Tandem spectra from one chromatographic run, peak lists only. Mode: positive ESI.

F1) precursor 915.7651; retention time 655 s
| m/z | rel. int. |
|---|---|
| 146.976 | 8 |
| 226.951 | 22 |
| 268.952 | 4 |
| 337.232 | 9 |
| 338.246 | 5 |
| 339.244 | 15 |
| 615.493 | 10 |
| 617.486 | 5 |
| 631.497 | 5 |
| 633.497 | 7 |
| 634.509 | 6 |
| 657.477 | 5 |
| 658.458 | 5 |
| 660.528 | 7 |
| 850.680 | 13 |
| 911.731 | 9 |
| 912.729 | 17 |
| 913.508 | 6 |
| 913.550 | 5 |
| 913.650 | 14 |
| 913.738 | 71 |
| 915.755 | 100 |

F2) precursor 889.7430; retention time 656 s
| m/z | rel. int. |
|---|---|
| 137.130 | 3 |
| 158.965 | 9 |
| 216.921 | 4 |
| 226.951 | 16 |
| 240.243 | 3 |
| 337.234 | 12 |
| 338.236 | 5 |
| 339.242 | 9 |
| 340.249 | 5 |
| 551.505 | 4 |
| 631.409 | 3 |
| 631.504 | 10 |
| 632.480 | 4 |
| 633.506 | 8 |
| 634.509 | 6 |
| 686.603 | 4 |
| 687.601 | 4 |
| 886.674 | 4 |
| 886.746 | 3 |
| 887.522 | 3 |
| 887.734 | 51 |
| 889.743 | 100 |

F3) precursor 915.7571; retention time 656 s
| m/z | rel. int. |
|---|---|
| 158.973 | 5 |
| 226.954 | 11 |
| 337.238 | 10 |
| 339.243 | 6 |
| 340.250 | 4 |
| 615.487 | 7 |
| 616.486 | 4 |
| 631.435 | 4 |
| 657.511 | 7 |
| 658.490 | 6 |
| 659.474 | 4 |
| 659.522 | 10 |
| 660.511 | 4 |
| 850.620 | 4 |
| 850.677 | 14 |
| 851.684 | 7 |
| 911.662 | 5 |
| 911.745 | 7 |
| 912.744 | 10 |
| 913.585 | 5 |
| 913.745 | 61 |
| 915.754 | 100 |

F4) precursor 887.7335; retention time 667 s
| m/z | rel. int. |
|---|---|
| 226.949 | 12 |
| 270.984 | 8 |
| 290.202 | 7 |
| 309.209 | 4 |
| 319.232 | 4 |
| 337.198 | 12 |
| 337.234 | 27 |
| 338.210 | 5 |
| 338.238 | 8 |
| 339.254 | 10 |
| 410.834 | 4 |
| 547.013 | 5 |
| 551.500 | 5 |
| 615.511 | 4 |
| 629.470 | 4 |
| 631.490 | 12 |
| 633.489 | 8 |
| 745.601 | 6 |
| 883.688 | 5 |
| 885.656 | 10 |
| 885.710 | 23 |
| 887.734 | 100 |

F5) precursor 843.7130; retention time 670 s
| m/z | rel. int. |
|---|---|
| 158.959 | 4 |
| 226.955 | 33 |
| 227.955 | 6 |
| 232.912 | 4 |
| 301.914 | 4 |
| 319.224 | 15 |
| 321.152 | 4 |
| 321.196 | 5 |
| 321.240 | 17 |
| 362.894 | 5 |
| 362.929 | 5 |
| 545.455 | 5 |
| 559.404 | 6 |
| 561.412 | 6 |
| 585.451 | 7 |
| 587.472 | 16 |
| 588.465 | 13 |
| 613.470 | 6 |
| 615.507 | 6 |
| 616.482 | 4 |
| 841.693 | 26 |
| 843.715 | 100 |

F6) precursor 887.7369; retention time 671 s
| m/z | rel. int. |
|---|---|
| 158.971 | 6 |
| 226.955 | 14 |
| 247.113 | 4 |
| 270.979 | 5 |
| 337.200 | 4 |
| 337.241 | 21 |
| 338.240 | 5 |
| 339.243 | 9 |
| 430.921 | 5 |
| 548.996 | 4 |
| 631.419 | 5 |
| 631.493 | 18 |
| 632.485 | 4 |
| 633.514 | 5 |
| 634.499 | 6 |
| 731.578 | 5 |
| 746.588 | 4 |
| 883.689 | 5 |
| 884.651 | 5 |
| 884.710 | 9 |
| 885.739 | 13 |
| 887.739 | 100 |

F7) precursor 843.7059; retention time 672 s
| m/z | rel. int. |
|---|---|
| 158.968 | 8 |
| 169.123 | 5 |
| 226.949 | 13 |
| 227.956 | 5 |
| 293.214 | 6 |
| 313.276 | 6 |
| 319.225 | 20 |
| 320.221 | 6 |
| 321.210 | 5 |
| 321.242 | 18 |
| 362.927 | 5 |
| 523.432 | 4 |
| 523.492 | 7 |
| 524.483 | 4 |
| 587.468 | 13 |
| 588.469 | 6 |
| 613.479 | 8 |
| 614.463 | 4 |
| 615.491 | 6 |
| 841.541 | 7 |
| 841.687 | 29 |
| 843.709 | 100 |

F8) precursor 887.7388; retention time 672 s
| m/z | rel. int. |
|---|---|
| 158.967 | 10 |
| 226.945 | 17 |
| 309.190 | 6 |
| 336.924 | 6 |
| 337.228 | 18 |
| 339.185 | 5 |
| 339.223 | 4 |
| 339.247 | 11 |
| 340.040 | 6 |
| 362.917 | 6 |
| 631.436 | 6 |
| 631.498 | 13 |
| 632.476 | 5 |
| 633.480 | 13 |
| 633.525 | 7 |
| 634.529 | 6 |
| 747.592 | 4 |
| 884.486 | 4 |
| 884.708 | 5 |
| 885.636 | 9 |
| 885.721 | 26 |
| 887.739 | 100 |

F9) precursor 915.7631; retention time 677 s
| m/z | rel. int. |
|---|---|
| 226.947 | 4 |
| 321.239 | 4 |
| 337.232 | 12 |
| 339.251 | 18 |
| 340.267 | 3 |
| 430.900 | 3 |
| 599.472 | 3 |
| 615.504 | 3 |
| 631.479 | 8 |
| 632.492 | 5 |
| 633.503 | 6 |
| 657.495 | 4 |
| 659.526 | 11 |
| 660.518 | 4 |
| 661.527 | 4 |
| 843.719 | 4 |
| 844.653 | 4 |
| 844.703 | 5 |
| 845.713 | 5 |
| 912.702 | 4 |
| 913.749 | 40 |
| 915.766 | 100 |

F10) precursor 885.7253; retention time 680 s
| m/z | rel. int. |
|---|---|
| 135.001 | 31 |
| 226.948 | 37 |
| 259.120 | 11 |
| 270.973 | 37 |
| 309.209 | 13 |
| 331.159 | 12 |
| 335.207 | 26 |
| 337.215 | 24 |
| 337.248 | 35 |
| 338.965 | 15 |
| 339.243 | 39 |
| 363.244 | 13 |
| 504.375 | 13 |
| 551.480 | 17 |
| 573.469 | 18 |
| 629.490 | 18 |
| 631.504 | 18 |
| 633.522 | 24 |
| 881.694 | 20 |
| 882.715 | 12 |
| 883.698 | 27 |
| 885.715 | 100 |

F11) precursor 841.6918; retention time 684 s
| m/z | rel. int. |
|---|---|
| 158.962 | 6 |
| 226.951 | 27 |
| 227.958 | 3 |
| 291.188 | 7 |
| 293.197 | 5 |
| 294.940 | 8 |
| 319.218 | 27 |
| 320.210 | 4 |
| 321.237 | 13 |
| 362.926 | 6 |
| 430.907 | 12 |
| 523.472 | 6 |
| 551.506 | 3 |
| 585.429 | 10 |
| 586.456 | 3 |
| 587.418 | 4 |
| 587.470 | 6 |
| 588.470 | 4 |
| 613.459 | 4 |
| 614.497 | 3 |
| 615.504 | 5 |
| 841.692 | 100 |

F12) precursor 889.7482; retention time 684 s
| m/z | rel. int. |
|---|---|
| 158.963 | 5 |
| 226.950 | 4 |
| 335.199 | 3 |
| 336.227 | 4 |
| 337.227 | 2 |
| 339.201 | 4 |
| 339.248 | 17 |
| 340.204 | 2 |
| 340.249 | 4 |
| 631.496 | 5 |
| 632.508 | 3 |
| 633.360 | 2 |
| 633.395 | 2 |
| 633.510 | 10 |
| 634.515 | 3 |
| 635.527 | 2 |
| 885.718 | 7 |
| 886.646 | 2 |
| 886.723 | 12 |
| 887.564 | 3 |
| 887.733 | 24 |
| 889.751 | 100 |

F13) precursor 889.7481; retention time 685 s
| m/z | rel. int. |
|---|---|
| 226.951 | 3 |
| 335.221 | 4 |
| 336.228 | 2 |
| 337.236 | 7 |
| 339.247 | 17 |
| 340.252 | 4 |
| 551.465 | 2 |
| 551.508 | 8 |
| 629.459 | 2 |
| 631.456 | 4 |
| 631.490 | 5 |
| 632.480 | 2 |
| 632.505 | 3 |
| 633.510 | 11 |
| 634.523 | 5 |
| 635.529 | 2 |
| 885.676 | 5 |
| 885.719 | 8 |
| 886.718 | 11 |
| 887.568 | 3 |
| 887.720 | 20 |
| 889.746 | 100 |

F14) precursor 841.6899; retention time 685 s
| m/z | rel. int. |
|---|---|
| 158.956 | 4 |
| 226.950 | 30 |
| 291.186 | 12 |
| 293.210 | 4 |
| 294.945 | 2 |
| 298.024 | 4 |
| 319.161 | 3 |
| 319.220 | 35 |
| 320.225 | 8 |
| 321.234 | 5 |
| 322.231 | 3 |
| 362.916 | 4 |
| 430.901 | 4 |
| 523.468 | 6 |
| 524.473 | 5 |
| 585.451 | 12 |
| 586.441 | 9 |
| 587.459 | 14 |
| 613.463 | 5 |
| 614.492 | 4 |
| 615.490 | 3 |
| 841.691 | 100 |

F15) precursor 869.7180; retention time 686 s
| m/z | rel. int. |
|---|---|
| 148.963 | 6 |
| 158.966 | 23 |
| 211.197 | 5 |
| 226.950 | 24 |
| 291.193 | 8 |
| 293.214 | 16 |
| 319.220 | 38 |
| 320.225 | 7 |
| 321.231 | 16 |
| 322.250 | 6 |
| 362.923 | 7 |
| 430.913 | 8 |
| 587.475 | 7 |
| 588.471 | 6 |
| 611.442 | 5 |
| 613.437 | 5 |
| 613.498 | 11 |
| 614.429 | 5 |
| 615.496 | 11 |
| 616.474 | 13 |
| 867.701 | 47 |
| 869.712 | 100 |

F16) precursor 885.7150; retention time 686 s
| m/z | rel. int. |
|---|---|
| 176.066 | 6 |
| 270.966 | 19 |
| 331.183 | 7 |
| 335.215 | 36 |
| 336.227 | 8 |
| 337.236 | 15 |
| 339.188 | 6 |
| 339.251 | 21 |
| 340.250 | 9 |
| 601.491 | 6 |
| 629.470 | 17 |
| 630.471 | 7 |
| 631.488 | 12 |
| 632.496 | 10 |
| 633.462 | 12 |
| 633.505 | 12 |
| 634.507 | 8 |
| 815.660 | 10 |
| 881.725 | 6 |
| 882.691 | 14 |
| 883.716 | 10 |
| 885.714 | 100 |

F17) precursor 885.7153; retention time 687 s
| m/z | rel. int. |
|---|---|
| 158.964 | 8 |
| 226.948 | 8 |
| 270.937 | 9 |
| 270.970 | 17 |
| 335.212 | 20 |
| 336.227 | 7 |
| 337.234 | 13 |
| 339.208 | 6 |
| 339.252 | 26 |
| 342.036 | 7 |
| 551.486 | 14 |
| 629.456 | 24 |
| 630.480 | 5 |
| 631.500 | 7 |
| 633.510 | 30 |
| 634.422 | 5 |
| 634.517 | 8 |
| 881.662 | 6 |
| 882.658 | 7 |
| 882.711 | 10 |
| 883.699 | 15 |
| 885.709 | 100 |

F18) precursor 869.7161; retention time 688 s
| m/z | rel. int. |
|---|---|
| 109.105 | 4 |
| 158.960 | 10 |
| 200.952 | 5 |
| 226.948 | 16 |
| 293.206 | 19 |
| 319.204 | 12 |
| 320.223 | 7 |
| 321.241 | 19 |
| 549.485 | 4 |
| 571.411 | 5 |
| 571.465 | 4 |
| 575.476 | 6 |
| 587.467 | 6 |
| 611.358 | 5 |
| 611.480 | 5 |
| 613.461 | 9 |
| 614.471 | 6 |
| 615.488 | 7 |
| 642.480 | 5 |
| 867.577 | 7 |
| 867.704 | 50 |
| 869.713 | 100 |

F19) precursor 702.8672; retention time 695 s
| m/z | rel. int. |
|---|---|
| 158.964 | 33 |
| 159.972 | 3 |
| 184.079 | 5 |
| 226.951 | 100 |
| 227.950 | 9 |
| 239.229 | 3 |
| 294.926 | 9 |
| 362.929 | 13 |
| 430.906 | 3 |

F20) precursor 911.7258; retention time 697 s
| m/z | rel. int. |
|---|---|
| 226.932 | 35 |
| 226.951 | 29 |
| 296.854 | 8 |
| 321.212 | 11 |
| 333.197 | 11 |
| 335.217 | 22 |
| 339.208 | 9 |
| 339.251 | 10 |
| 362.920 | 15 |
| 629.473 | 11 |
| 655.456 | 12 |
| 657.513 | 11 |
| 659.448 | 11 |
| 659.532 | 10 |
| 841.600 | 16 |
| 841.691 | 44 |
| 842.695 | 37 |
| 843.705 | 79 |
| 844.551 | 10 |
| 844.707 | 31 |
| 845.700 | 14 |
| 911.731 | 100 |

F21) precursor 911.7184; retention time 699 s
| m/z | rel. int. |
|---|---|
| 169.120 | 14 |
| 226.954 | 26 |
| 294.931 | 10 |
| 298.029 | 11 |
| 333.190 | 22 |
| 335.215 | 22 |
| 337.245 | 16 |
| 339.241 | 21 |
| 362.919 | 21 |
| 557.030 | 10 |
| 587.448 | 10 |
| 631.489 | 13 |
| 659.515 | 16 |
| 841.663 | 36 |
| 841.692 | 40 |
| 842.630 | 16 |
| 842.697 | 34 |
| 843.646 | 21 |
| 843.719 | 68 |
| 844.710 | 32 |
| 845.677 | 20 |
| 911.729 | 100 |

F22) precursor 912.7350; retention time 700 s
| m/z | rel. int. |
|---|---|
| 158.965 | 28 |
| 226.954 | 41 |
| 298.014 | 22 |
| 311.220 | 18 |
| 321.233 | 16 |
| 333.200 | 14 |
| 335.218 | 68 |
| 339.246 | 32 |
| 615.488 | 19 |
| 629.478 | 20 |
| 633.508 | 24 |
| 658.402 | 18 |
| 659.485 | 26 |
| 659.532 | 16 |
| 841.670 | 42 |
| 842.714 | 53 |
| 843.584 | 17 |
| 843.701 | 100 |
| 844.639 | 16 |
| 844.710 | 59 |
| 909.729 | 17 |
| 912.729 | 98 |

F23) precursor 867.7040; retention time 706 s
| m/z | rel. int. |
|---|---|
| 158.961 | 6 |
| 200.946 | 6 |
| 226.950 | 16 |
| 291.128 | 5 |
| 291.188 | 25 |
| 293.188 | 10 |
| 293.211 | 12 |
| 319.220 | 31 |
| 333.238 | 5 |
| 577.448 | 5 |
| 577.506 | 9 |
| 585.451 | 8 |
| 587.420 | 7 |
| 587.481 | 6 |
| 611.386 | 7 |
| 611.465 | 20 |
| 612.454 | 6 |
| 613.401 | 6 |
| 613.456 | 17 |
| 614.496 | 7 |
| 615.472 | 5 |
| 867.705 | 100 |

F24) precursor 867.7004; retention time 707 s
| m/z | rel. int. |
|---|---|
| 95.077 | 5 |
| 119.087 | 5 |
| 226.948 | 12 |
| 257.180 | 6 |
| 290.075 | 7 |
| 291.192 | 26 |
| 292.185 | 8 |
| 293.187 | 8 |
| 294.940 | 7 |
| 319.226 | 37 |
| 320.220 | 5 |
| 362.924 | 5 |
| 585.442 | 17 |
| 586.401 | 7 |
| 586.449 | 6 |
| 589.484 | 11 |
| 611.424 | 10 |
| 611.465 | 15 |
| 613.426 | 8 |
| 613.487 | 13 |
| 614.473 | 12 |
| 867.697 | 100 |

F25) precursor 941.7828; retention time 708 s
| m/z | rel. int. |
|---|---|
| 226.924 | 6 |
| 226.952 | 8 |
| 294.940 | 7 |
| 319.197 | 5 |
| 319.223 | 8 |
| 321.224 | 5 |
| 339.237 | 5 |
| 641.462 | 6 |
| 641.497 | 6 |
| 643.507 | 9 |
| 643.546 | 11 |
| 655.478 | 12 |
| 656.483 | 5 |
| 657.486 | 8 |
| 659.531 | 12 |
| 869.716 | 6 |
| 873.686 | 5 |
| 937.752 | 7 |
| 938.759 | 9 |
| 939.611 | 5 |
| 939.765 | 38 |
| 941.780 | 100 |

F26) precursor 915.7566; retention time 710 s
| m/z | rel. int. |
|---|---|
| 226.943 | 5 |
| 335.226 | 5 |
| 339.247 | 17 |
| 577.502 | 3 |
| 615.373 | 3 |
| 615.499 | 10 |
| 616.481 | 6 |
| 631.489 | 5 |
| 633.504 | 6 |
| 634.521 | 4 |
| 657.508 | 10 |
| 658.514 | 7 |
| 659.540 | 9 |
| 660.501 | 4 |
| 844.713 | 4 |
| 845.726 | 4 |
| 911.685 | 5 |
| 911.741 | 10 |
| 912.749 | 15 |
| 913.531 | 4 |
| 913.749 | 100 |
| 915.766 | 86 |

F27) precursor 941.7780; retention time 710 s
| m/z | rel. int. |
|---|---|
| 158.962 | 10 |
| 226.879 | 6 |
| 226.950 | 13 |
| 270.961 | 6 |
| 319.209 | 8 |
| 321.241 | 7 |
| 339.240 | 13 |
| 641.504 | 6 |
| 643.468 | 6 |
| 643.528 | 16 |
| 644.529 | 8 |
| 655.472 | 5 |
| 655.508 | 5 |
| 656.490 | 6 |
| 657.469 | 7 |
| 657.511 | 11 |
| 660.520 | 10 |
| 870.713 | 8 |
| 937.740 | 8 |
| 939.595 | 7 |
| 939.763 | 56 |
| 941.772 | 100 |

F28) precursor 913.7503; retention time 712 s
| m/z | rel. int. |
|---|---|
| 321.229 | 5 |
| 335.224 | 4 |
| 336.225 | 5 |
| 339.212 | 7 |
| 339.249 | 14 |
| 587.464 | 3 |
| 615.494 | 12 |
| 616.506 | 8 |
| 629.471 | 4 |
| 633.497 | 3 |
| 656.469 | 3 |
| 657.521 | 9 |
| 658.469 | 4 |
| 658.511 | 6 |
| 659.530 | 7 |
| 660.513 | 3 |
| 842.723 | 3 |
| 843.644 | 5 |
| 843.691 | 9 |
| 844.730 | 4 |
| 911.727 | 25 |
| 913.750 | 100 |

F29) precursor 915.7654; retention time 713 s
| m/z | rel. int. |
|---|---|
| 226.951 | 12 |
| 281.152 | 3 |
| 321.238 | 7 |
| 335.214 | 4 |
| 337.222 | 4 |
| 339.252 | 14 |
| 615.486 | 12 |
| 616.506 | 8 |
| 633.463 | 4 |
| 633.507 | 5 |
| 657.513 | 8 |
| 658.513 | 4 |
| 659.513 | 6 |
| 660.539 | 4 |
| 661.528 | 3 |
| 844.704 | 3 |
| 911.625 | 4 |
| 911.723 | 11 |
| 912.729 | 10 |
| 913.751 | 91 |
| 915.760 | 100 |

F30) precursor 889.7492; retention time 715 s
| m/z | rel. int. |
|---|---|
| 165.124 | 3 |
| 216.918 | 3 |
| 226.949 | 9 |
| 335.219 | 3 |
| 337.222 | 3 |
| 339.248 | 23 |
| 340.233 | 4 |
| 362.916 | 3 |
| 551.493 | 3 |
| 611.478 | 3 |
| 612.518 | 3 |
| 630.480 | 3 |
| 633.378 | 4 |
| 633.444 | 5 |
| 633.500 | 16 |
| 634.503 | 8 |
| 885.638 | 3 |
| 885.717 | 8 |
| 886.699 | 7 |
| 887.679 | 3 |
| 887.735 | 6 |
| 889.741 | 100 |

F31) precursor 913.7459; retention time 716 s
| m/z | rel. int. |
|---|---|
| 226.951 | 6 |
| 321.241 | 4 |
| 333.203 | 7 |
| 335.220 | 6 |
| 337.233 | 4 |
| 339.237 | 8 |
| 615.485 | 13 |
| 616.508 | 10 |
| 630.468 | 3 |
| 633.495 | 6 |
| 657.425 | 4 |
| 657.512 | 7 |
| 658.460 | 3 |
| 659.525 | 5 |
| 842.688 | 3 |
| 843.648 | 5 |
| 843.705 | 3 |
| 845.679 | 3 |
| 911.572 | 6 |
| 911.619 | 7 |
| 911.731 | 22 |
| 913.748 | 100 |

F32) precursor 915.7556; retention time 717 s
| m/z | rel. int. |
|---|---|
| 200.949 | 4 |
| 226.941 | 10 |
| 321.209 | 5 |
| 321.235 | 5 |
| 335.209 | 5 |
| 339.252 | 6 |
| 362.928 | 4 |
| 615.501 | 14 |
| 616.453 | 7 |
| 616.510 | 8 |
| 629.448 | 4 |
| 633.490 | 6 |
| 657.451 | 4 |
| 657.503 | 14 |
| 658.523 | 6 |
| 659.517 | 9 |
| 660.516 | 4 |
| 911.737 | 7 |
| 912.738 | 17 |
| 913.593 | 12 |
| 913.746 | 100 |
| 915.760 | 96 |

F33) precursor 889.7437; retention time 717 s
| m/z | rel. int. |
|---|---|
| 158.948 | 3 |
| 158.969 | 4 |
| 226.925 | 3 |
| 226.951 | 8 |
| 239.229 | 4 |
| 291.189 | 3 |
| 335.219 | 4 |
| 336.215 | 3 |
| 337.218 | 3 |
| 339.204 | 6 |
| 339.243 | 24 |
| 340.259 | 10 |
| 412.895 | 3 |
| 603.421 | 3 |
| 633.502 | 19 |
| 634.508 | 10 |
| 885.695 | 5 |
| 886.535 | 3 |
| 886.719 | 11 |
| 887.549 | 3 |
| 887.694 | 6 |
| 889.743 | 100 |

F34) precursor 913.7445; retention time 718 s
| m/z | rel. int. |
|---|---|
| 226.917 | 4 |
| 226.948 | 10 |
| 314.271 | 3 |
| 321.240 | 9 |
| 322.236 | 4 |
| 333.186 | 4 |
| 335.207 | 6 |
| 337.235 | 5 |
| 339.242 | 11 |
| 615.493 | 14 |
| 616.483 | 4 |
| 629.457 | 3 |
| 633.503 | 5 |
| 655.485 | 4 |
| 657.451 | 3 |
| 657.505 | 5 |
| 658.499 | 3 |
| 659.516 | 11 |
| 911.557 | 3 |
| 911.613 | 4 |
| 911.731 | 23 |
| 913.746 | 100 |

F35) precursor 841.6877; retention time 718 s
| m/z | rel. int. |
|---|---|
| 158.962 | 7 |
| 226.949 | 100 |
| 227.956 | 6 |
| 251.194 | 3 |
| 291.188 | 22 |
| 292.187 | 7 |
| 293.204 | 6 |
| 294.933 | 6 |
| 319.217 | 6 |
| 362.874 | 9 |
| 362.922 | 21 |
| 430.831 | 6 |
| 430.912 | 14 |
| 498.886 | 3 |
| 563.434 | 4 |
| 574.488 | 3 |
| 585.450 | 13 |
| 586.445 | 7 |
| 587.463 | 4 |
| 589.433 | 4 |
| 613.475 | 4 |
| 841.684 | 62 |

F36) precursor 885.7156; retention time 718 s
| m/z | rel. int. |
|---|---|
| 113.111 | 18 |
| 135.000 | 33 |
| 158.973 | 17 |
| 189.105 | 14 |
| 216.934 | 20 |
| 226.949 | 69 |
| 258.958 | 16 |
| 270.981 | 80 |
| 271.982 | 22 |
| 297.987 | 15 |
| 311.216 | 18 |
| 335.206 | 55 |
| 337.133 | 15 |
| 339.241 | 40 |
| 406.933 | 25 |
| 430.802 | 15 |
| 474.936 | 16 |
| 629.471 | 26 |
| 630.486 | 14 |
| 633.406 | 14 |
| 633.472 | 19 |
| 885.717 | 100 |

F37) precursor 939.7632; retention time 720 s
| m/z | rel. int. |
|---|---|
| 158.961 | 4 |
| 226.946 | 15 |
| 227.951 | 3 |
| 319.175 | 5 |
| 319.212 | 11 |
| 320.216 | 5 |
| 321.239 | 6 |
| 322.221 | 3 |
| 333.204 | 3 |
| 362.908 | 6 |
| 362.933 | 4 |
| 498.899 | 4 |
| 641.522 | 7 |
| 643.417 | 4 |
| 643.469 | 6 |
| 643.529 | 12 |
| 644.543 | 6 |
| 655.491 | 10 |
| 656.484 | 6 |
| 657.504 | 7 |
| 937.760 | 7 |
| 939.755 | 100 |

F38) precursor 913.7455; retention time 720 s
| m/z | rel. int. |
|---|---|
| 158.963 | 7 |
| 226.953 | 25 |
| 333.204 | 11 |
| 335.171 | 5 |
| 335.214 | 16 |
| 337.197 | 6 |
| 339.243 | 16 |
| 615.433 | 8 |
| 615.507 | 11 |
| 616.492 | 10 |
| 627.448 | 6 |
| 629.466 | 7 |
| 633.509 | 6 |
| 643.536 | 6 |
| 657.518 | 6 |
| 659.461 | 5 |
| 659.517 | 7 |
| 843.617 | 8 |
| 843.704 | 7 |
| 844.639 | 7 |
| 911.731 | 40 |
| 913.744 | 100 |

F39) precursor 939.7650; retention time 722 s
| m/z | rel. int. |
|---|---|
| 158.962 | 4 |
| 226.950 | 18 |
| 319.223 | 8 |
| 320.219 | 4 |
| 321.235 | 4 |
| 339.247 | 4 |
| 362.929 | 3 |
| 641.461 | 5 |
| 641.509 | 8 |
| 642.528 | 3 |
| 643.534 | 16 |
| 644.522 | 4 |
| 655.467 | 5 |
| 655.508 | 6 |
| 656.501 | 8 |
| 657.510 | 6 |
| 867.675 | 3 |
| 868.711 | 4 |
| 870.702 | 4 |
| 937.694 | 4 |
| 937.765 | 5 |
| 939.759 | 100 |

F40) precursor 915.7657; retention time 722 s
| m/z | rel. int. |
|---|---|
| 135.005 | 7 |
| 226.949 | 23 |
| 270.968 | 10 |
| 321.241 | 12 |
| 335.215 | 13 |
| 336.926 | 7 |
| 337.235 | 11 |
| 339.247 | 9 |
| 615.417 | 11 |
| 615.496 | 17 |
| 616.491 | 9 |
| 629.478 | 9 |
| 630.494 | 8 |
| 657.502 | 8 |
| 659.536 | 7 |
| 844.726 | 8 |
| 911.682 | 7 |
| 911.741 | 7 |
| 912.733 | 21 |
| 913.586 | 10 |
| 913.621 | 13 |
| 913.739 | 100 |

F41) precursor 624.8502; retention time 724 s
| m/z | rel. int. |
|---|---|
| 132.990 | 5 |
| 136.004 | 5 |
| 149.016 | 6 |
| 158.963 | 16 |
| 200.948 | 6 |
| 216.923 | 14 |
| 218.922 | 11 |
| 226.905 | 7 |
| 226.951 | 51 |
| 264.258 | 5 |
| 270.980 | 5 |
| 309.224 | 5 |
| 352.913 | 8 |
| 455.985 | 6 |
| 477.957 | 7 |
| 477.983 | 7 |
| 540.022 | 14 |
| 558.015 | 11 |
| 622.029 | 100 |
| 623.030 | 14 |

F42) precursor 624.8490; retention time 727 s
| m/z | rel. int. |
|---|---|
| 134.999 | 9 |
| 158.963 | 20 |
| 200.952 | 13 |
| 216.924 | 37 |
| 217.922 | 8 |
| 218.918 | 14 |
| 226.952 | 57 |
| 227.945 | 5 |
| 294.941 | 5 |
| 351.962 | 5 |
| 393.971 | 5 |
| 411.973 | 4 |
| 415.952 | 8 |
| 455.983 | 8 |
| 475.989 | 6 |
| 478.003 | 9 |
| 539.936 | 7 |
| 540.016 | 15 |
| 558.015 | 8 |
| 622.029 | 100 |
| 622.953 | 4 |
| 623.038 | 25 |

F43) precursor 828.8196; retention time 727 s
| m/z | rel. int. |
|---|---|
| 135.000 | 7 |
| 158.968 | 19 |
| 200.947 | 15 |
| 216.921 | 61 |
| 218.917 | 14 |
| 226.869 | 7 |
| 226.912 | 8 |
| 226.953 | 100 |
| 227.953 | 13 |
| 270.984 | 7 |
| 284.907 | 13 |
| 294.943 | 12 |
| 352.903 | 24 |
| 353.901 | 7 |
| 354.901 | 14 |
| 362.929 | 11 |
| 420.885 | 33 |
| 422.872 | 8 |
| 430.887 | 9 |
| 430.954 | 6 |
| 488.871 | 6 |
| 649.502 | 10 |

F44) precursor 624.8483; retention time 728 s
| m/z | rel. int. |
|---|---|
| 135.002 | 4 |
| 158.966 | 19 |
| 200.946 | 6 |
| 216.892 | 6 |
| 216.921 | 29 |
| 218.916 | 4 |
| 218.933 | 4 |
| 226.951 | 48 |
| 227.960 | 5 |
| 287.948 | 5 |
| 393.968 | 7 |
| 395.995 | 4 |
| 413.983 | 4 |
| 455.997 | 8 |
| 457.980 | 4 |
| 475.997 | 5 |
| 477.993 | 6 |
| 539.962 | 5 |
| 540.015 | 11 |
| 558.000 | 5 |
| 622.028 | 100 |
| 623.026 | 20 |

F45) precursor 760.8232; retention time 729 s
| m/z | rel. int. |
|---|---|
| 158.966 | 20 |
| 184.072 | 97 |
| 185.076 | 8 |
| 200.952 | 24 |
| 216.921 | 53 |
| 218.920 | 23 |
| 226.951 | 100 |
| 227.960 | 9 |
| 228.954 | 5 |
| 270.974 | 4 |
| 284.904 | 5 |
| 289.059 | 4 |
| 294.932 | 13 |
| 326.914 | 4 |
| 352.882 | 10 |
| 354.887 | 5 |
| 362.929 | 7 |
| 420.880 | 4 |
| 422.887 | 7 |
| 430.914 | 5 |
| 689.579 | 4 |
| 758.507 | 4 |

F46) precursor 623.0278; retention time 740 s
| m/z | rel. int. |
|---|---|
| 280.893 | 11 |
| 289.945 | 8 |
| 331.948 | 8 |
| 351.952 | 9 |
| 353.963 | 9 |
| 354.942 | 10 |
| 373.966 | 13 |
| 391.977 | 9 |
| 393.969 | 27 |
| 413.975 | 15 |
| 415.973 | 17 |
| 455.980 | 19 |
| 457.989 | 8 |
| 475.991 | 21 |
| 477.882 | 8 |
| 477.988 | 45 |
| 539.920 | 11 |
| 540.006 | 100 |
| 541.014 | 14 |
| 557.905 | 8 |
| 558.009 | 36 |
| 623.030 | 73 |

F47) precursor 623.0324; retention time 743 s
| m/z | rel. int. |
|---|---|
| 287.948 | 6 |
| 289.942 | 10 |
| 291.936 | 5 |
| 331.959 | 8 |
| 349.964 | 10 |
| 354.951 | 6 |
| 393.968 | 17 |
| 413.972 | 12 |
| 415.975 | 15 |
| 455.991 | 18 |
| 457.983 | 6 |
| 475.986 | 18 |
| 477.990 | 46 |
| 478.983 | 6 |
| 526.256 | 5 |
| 539.927 | 9 |
| 540.008 | 100 |
| 541.012 | 18 |
| 557.932 | 5 |
| 558.017 | 27 |
| 559.021 | 6 |
| 623.031 | 70 |

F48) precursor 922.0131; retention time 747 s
| m/z | rel. int. |
|---|---|
| 184.071 | 6 |
| 301.140 | 17 |
| 302.239 | 6 |
| 606.616 | 5 |
| 677.994 | 7 |
| 682.909 | 7 |
| 790.883 | 5 |
| 803.382 | 6 |
| 922.014 | 100 |

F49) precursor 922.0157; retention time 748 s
| m/z | rel. int. |
|---|---|
| 175.994 | 4 |
| 184.050 | 4 |
| 243.872 | 4 |
| 279.997 | 4 |
| 301.139 | 12 |
| 302.143 | 5 |
| 410.775 | 4 |
| 565.982 | 4 |
| 705.995 | 4 |
| 714.760 | 4 |
| 922.017 | 100 |

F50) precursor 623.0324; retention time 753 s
| m/z | rel. int. |
|---|---|
| 269.938 | 5 |
| 287.947 | 4 |
| 289.939 | 6 |
| 291.937 | 6 |
| 329.956 | 4 |
| 331.953 | 12 |
| 351.959 | 9 |
| 353.955 | 5 |
| 373.963 | 5 |
| 393.968 | 21 |
| 395.965 | 5 |
| 413.977 | 15 |
| 415.970 | 12 |
| 455.985 | 21 |
| 457.983 | 5 |
| 475.995 | 21 |
| 477.990 | 37 |
| 478.991 | 5 |
| 540.004 | 100 |
| 541.006 | 12 |
| 558.016 | 31 |
| 623.033 | 97 |

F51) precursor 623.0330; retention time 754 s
| m/z | rel. int. |
|---|---|
| 125.993 | 5 |
| 269.934 | 4 |
| 289.944 | 7 |
| 291.935 | 5 |
| 292.924 | 4 |
| 331.953 | 14 |
| 332.933 | 4 |
| 351.960 | 11 |
| 393.970 | 21 |
| 395.961 | 6 |
| 413.979 | 14 |
| 415.973 | 14 |
| 455.986 | 22 |
| 457.988 | 6 |
| 475.993 | 24 |
| 477.987 | 39 |
| 478.984 | 6 |
| 540.006 | 94 |
| 541.007 | 11 |
| 558.011 | 33 |
| 559.014 | 5 |
| 623.033 | 100 |

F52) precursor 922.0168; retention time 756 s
| m/z | rel. int. |
|---|---|
| 301.140 | 14 |
| 329.993 | 2 |
| 336.035 | 3 |
| 353.722 | 2 |
| 484.302 | 2 |
| 570.763 | 2 |
| 622.029 | 6 |
| 644.048 | 2 |
| 677.956 | 2 |
| 749.863 | 2 |
| 763.046 | 3 |
| 893.240 | 2 |
| 922.015 | 100 |

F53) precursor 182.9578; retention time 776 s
| m/z | rel. int. |
|---|---|
| 97.969 | 38 |
| 99.949 | 8 |
| 111.971 | 12 |
| 112.960 | 8 |
| 113.961 | 42 |
| 116.971 | 7 |
| 118.945 | 15 |
| 125.959 | 10 |
| 129.975 | 8 |
| 130.975 | 13 |
| 131.974 | 100 |
| 132.971 | 21 |
| 136.950 | 15 |
| 140.954 | 11 |
| 141.960 | 7 |
| 148.941 | 8 |
| 148.974 | 31 |
| 149.984 | 7 |
| 153.142 | 7 |
| 159.970 | 21 |
| 160.972 | 8 |
| 176.982 | 13 |

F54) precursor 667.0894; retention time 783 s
| m/z | rel. int. |
|---|---|
| 286.964 | 4 |
| 291.945 | 6 |
| 455.861 | 4 |
| 455.934 | 4 |
| 476.002 | 4 |
| 477.984 | 4 |
| 505.689 | 5 |
| 539.947 | 4 |
| 539.995 | 8 |
| 540.021 | 9 |
| 602.053 | 5 |
| 621.699 | 4 |
| 621.884 | 11 |
| 622.020 | 100 |
| 623.031 | 20 |

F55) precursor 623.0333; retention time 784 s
| m/z | rel. int. |
|---|---|
| 269.934 | 4 |
| 287.946 | 5 |
| 289.943 | 8 |
| 290.928 | 6 |
| 291.938 | 4 |
| 331.952 | 12 |
| 333.948 | 5 |
| 351.960 | 9 |
| 353.954 | 5 |
| 373.968 | 6 |
| 393.970 | 24 |
| 395.965 | 6 |
| 413.973 | 15 |
| 415.971 | 14 |
| 455.986 | 21 |
| 457.981 | 6 |
| 475.991 | 24 |
| 477.988 | 40 |
| 540.006 | 100 |
| 541.011 | 10 |
| 558.017 | 33 |
| 623.033 | 84 |

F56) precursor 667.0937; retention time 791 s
| m/z | rel. int. |
|---|---|
| 318.922 | 3 |
| 391.994 | 4 |
| 539.998 | 10 |
| 621.886 | 11 |
| 621.936 | 12 |
| 622.036 | 100 |
| 623.015 | 12 |

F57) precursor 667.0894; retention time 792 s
| m/z | rel. int. |
|---|---|
| 289.949 | 3 |
| 322.782 | 3 |
| 393.963 | 4 |
| 396.961 | 4 |
| 414.962 | 3 |
| 477.986 | 3 |
| 539.989 | 13 |
| 558.011 | 3 |
| 621.895 | 4 |
| 621.945 | 11 |
| 622.027 | 100 |
| 623.042 | 25 |

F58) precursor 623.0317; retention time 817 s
| m/z | rel. int. |
|---|---|
| 125.992 | 5 |
| 269.937 | 5 |
| 287.946 | 5 |
| 289.939 | 7 |
| 290.924 | 5 |
| 291.938 | 5 |
| 331.954 | 13 |
| 351.960 | 10 |
| 373.968 | 5 |
| 393.969 | 21 |
| 395.969 | 5 |
| 413.974 | 16 |
| 415.972 | 12 |
| 455.986 | 23 |
| 457.984 | 7 |
| 475.993 | 26 |
| 477.989 | 39 |
| 478.991 | 5 |
| 540.006 | 100 |
| 541.005 | 11 |
| 558.017 | 32 |
| 623.031 | 92 |

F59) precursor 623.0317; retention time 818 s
| m/z | rel. int. |
|---|---|
| 269.939 | 5 |
| 274.933 | 4 |
| 287.943 | 4 |
| 289.943 | 7 |
| 290.927 | 5 |
| 329.958 | 6 |
| 331.954 | 11 |
| 333.949 | 5 |
| 351.958 | 8 |
| 353.954 | 5 |
| 393.969 | 19 |
| 395.965 | 4 |
| 413.975 | 13 |
| 415.972 | 12 |
| 455.987 | 19 |
| 457.978 | 5 |
| 475.994 | 25 |
| 477.989 | 37 |
| 540.007 | 100 |
| 541.011 | 10 |
| 558.017 | 33 |
| 623.032 | 90 |

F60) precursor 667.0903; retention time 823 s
| m/z | rel. int. |
|---|---|
| 415.979 | 5 |
| 540.009 | 14 |
| 541.035 | 4 |
| 557.995 | 4 |
| 602.040 | 5 |
| 617.986 | 5 |
| 621.871 | 5 |
| 622.031 | 100 |
| 623.027 | 23 |
| 623.099 | 5 |
| 624.011 | 8 |

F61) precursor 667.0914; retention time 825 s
| m/z | rel. int. |
|---|---|
| 331.963 | 5 |
| 393.966 | 6 |
| 408.889 | 4 |
| 413.968 | 4 |
| 456.002 | 5 |
| 477.990 | 7 |
| 526.751 | 5 |
| 539.699 | 5 |
| 540.006 | 11 |
| 558.014 | 5 |
| 602.034 | 5 |
| 622.035 | 100 |
| 623.024 | 28 |
| 624.043 | 5 |

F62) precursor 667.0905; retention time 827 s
| m/z | rel. int. |
|---|---|
| 165.076 | 3 |
| 441.838 | 4 |
| 477.988 | 4 |
| 539.983 | 5 |
| 540.018 | 7 |
| 602.022 | 4 |
| 621.932 | 10 |
| 622.032 | 100 |
| 622.999 | 11 |
| 623.040 | 15 |
| 624.030 | 4 |

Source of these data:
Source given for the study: animalia
Mass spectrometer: maXis
Preparation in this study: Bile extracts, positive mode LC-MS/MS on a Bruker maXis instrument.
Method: positive mode LC-MS/MS, maXis
Material: bile
Study: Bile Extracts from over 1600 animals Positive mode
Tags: Bile Acids, Animals, Bile Salts
